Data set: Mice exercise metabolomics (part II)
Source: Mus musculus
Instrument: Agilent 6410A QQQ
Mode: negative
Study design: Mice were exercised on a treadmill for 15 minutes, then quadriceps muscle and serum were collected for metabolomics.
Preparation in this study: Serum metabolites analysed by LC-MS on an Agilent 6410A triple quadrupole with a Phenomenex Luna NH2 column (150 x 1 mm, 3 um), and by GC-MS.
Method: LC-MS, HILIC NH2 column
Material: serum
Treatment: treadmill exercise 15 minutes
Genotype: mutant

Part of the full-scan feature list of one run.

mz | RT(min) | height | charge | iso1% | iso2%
675.489 | 1.54 | 5.3e3 | 1 | 52 | -
627.489 | 1.54 | 4.1e3 | - | - | -
629.492 | 1.56 | 5.7e3 | 1 | 39 | 35
682.589 | 1.56 | 5.6e3 | 1 | 44 | 46
600.514 | 1.58 | 5.4e4 | 1 | 41 | 39
564.537 | 1.59 | 9.6e3 | 1 | 40 | 11
653.531 | 1.59 | 8.0e3 | 1 | 54 | -
651.517 | 1.59 | 7.6e3 | 1 | 44 | -
572.483 | 1.59 | 6.5e3 | 1 | 43 | 42
699.520 | 1.59 | 6.3e3 | 1 | 51 | -
598.501 | 1.59 | 4.5e3 | - | - | -
680.565 | 1.59 | 3.9e3 | - | - | -
624.558 | 1.61 | 3.0e4 | 1 | 42 | 11
372.304 | 1.61 | 6.4e3 | 1 | 29 | 36
435.289 | 1.61 | 5.8e3 | 1 | 31 | 51
596.526 | 1.61 | 4.4e3 | 1 | 45 | -
336.328 | 1.63 | 2.5e4 | 1 | 23 | 5
59.015 | 1.63 | 1.8e4 | - | - | -
396.348 | 1.63 | 9.7e3 | 1 | 28 | -
417.322 | 1.64 | 8.8e3 | 1 | 29 | -
157.124 | 1.64 | 6.0e3 | 1 | 14 | -
242.177 | 1.64 | 5.2e3 | 1 | 22 | -
389.292 | 1.64 | 5.0e3 | 1 | 28 | -
412.342 | 1.66 | 4.7e3 | - | - | -
868.574 | 1.68 | 2.0e4 | 1 | 44 | -
816.552 | 1.68 | 2.0e4 | - | - | -
846.594 | 1.68 | 4.0e3 | - | - | -
864.577 | 1.69 | 1.8e5 | 1 | 52 | 46
842.551 | 1.69 | 4.3e4 | 1 | 44 | -
818.583 | 1.69 | 4.3e4 | 1 | 47 | -
841.556 | 1.69 | 3.9e4 | - | - | -
892.604 | 1.69 | 2.3e4 | 1 | 53 | 39
890.588 | 1.69 | 1.2e4 | 1 | 57 | -
850.570 | 1.69 | 1.0e4 | 1 | 59 | 45
848.584 | 1.69 | 8.5e3 | 1 | 53 | -
888.575 | 1.69 | 6.5e3 | 1 | 59 | -
862.560 | 1.69 | 6.0e3 | 1 | 54 | -
791.552 | 1.69 | 5.7e3 | - | - | -
838.543 | 1.69 | 5.3e3 | - | - | -
836.545 | 1.69 | 5.2e3 | - | - | -
792.558 | 1.71 | 1.7e4 | - | - | -
530.303 | 1.76 | 6.7e3 | - | - | -
554.345 | 1.76 | 6.2e3 | 1 | 29 | -
556.326 | 1.76 | 5.9e3 | 1 | 33 | -
247.044 | 1.83 | 1.3e4 | - | - | -
249.039 | 1.84 | 5.9e3 | - | - | -
966.001 | 1.88 | 8.8e3 | - | - | -
766.532 | 1.89 | 5.0e3 | - | - | -
372.304 | 1.93 | 5.7e3 | 1 | 29 | 44
435.288 | 1.94 | 4.7e3 | 1 | 29 | -
792.567 | 1.96 | 2.5e4 | 1 | 45 | -
596.528 | 1.96 | 5.3e3 | 1 | 45 | -
864.577 | 1.98 | 1.6e5 | 1 | 50 | 48
840.558 | 1.98 | 6.3e4 | 1 | 51 | -
818.587 | 1.98 | 5.7e4 | 1 | 46 | 34
600.514 | 1.98 | 5.4e4 | 1 | 40 | 37
816.565 | 1.98 | 2.9e4 | 1 | 52 | -
892.606 | 1.98 | 2.6e4 | 1 | 51 | 41
59.015 | 1.98 | 2.2e4 | - | - | -
794.552 | 1.98 | 1.7e4 | 1 | 43 | 33
844.588 | 1.98 | 1.6e4 | 1 | 48 | -
790.557 | 1.98 | 1.4e4 | 1 | 50 | -
651.521 | 1.98 | 1.3e4 | 1 | 43 | -
396.349 | 1.98 | 1.3e4 | 1 | 29 | 10
677.535 | 1.98 | 1.2e4 | 1 | 47 | -
850.570 | 1.98 | 1.1e4 | 1 | 53 | 43
890.588 | 1.98 | 1.1e4 | 1 | 52 | -
706.636 | 1.98 | 1.0e4 | 1 | 55 | -
417.322 | 1.98 | 8.5e3 | - | - | -
848.590 | 1.98 | 8.2e3 | 1 | 55 | -
846.611 | 1.98 | 7.9e3 | 1 | 55 | -
680.571 | 1.98 | 7.6e3 | - | - | -
789.610 | 1.98 | 7.0e3 | - | - | -
836.548 | 1.98 | 6.6e3 | 1 | 52 | 74
675.515 | 1.98 | 5.9e3 | 1 | 41 | -
725.536 | 1.98 | 5.4e3 | 1 | 54 | -
862.565 | 1.98 | 5.3e3 | 1 | 56 | -
701.531 | 1.98 | 5.2e3 | 1 | 50 | -
888.576 | 1.98 | 5.2e3 | 1 | 59 | -
768.533 | 1.98 | 5.1e3 | 1 | 46 | -
804.575 | 1.98 | 5.0e3 | 1 | 53 | 47
708.650 | 1.98 | 4.5e3 | 1 | 47 | -
878.592 | 1.98 | 4.3e3 | 1 | 57 | -
826.557 | 1.98 | 4.0e3 | 1 | 51 | -
624.559 | 1.99 | 5.1e4 | 1 | 45 | 12
653.536 | 1.99 | 1.9e4 | 1 | 43 | 28
679.551 | 1.99 | 1.4e4 | - | - | -
281.250 | 1.99 | 1.2e4 | - | - | -
699.519 | 1.99 | 1.0e4 | 1 | 54 | -
627.525 | 1.99 | 7.0e3 | 1 | 48 | -
703.550 | 1.99 | 6.9e3 | - | - | -
279.234 | 1.99 | 6.8e3 | 1 | 21 | -
681.571 | 1.99 | 6.1e3 | - | - | -
727.552 | 1.99 | 5.4e3 | 1 | 52 | -
572.482 | 1.99 | 4.6e3 | 1 | 42 | 45
610.543 | 1.99 | 4.4e3 | 1 | 53 | -
564.537 | 2.01 | 2.7e4 | 1 | 43 | 9
682.590 | 2.01 | 1.0e4 | 1 | 59 | 62
445.188 | 2.01 | 1.0e4 | 1 | 32 | -
283.264 | 2.01 | 8.9e3 | 1 | 20 | -
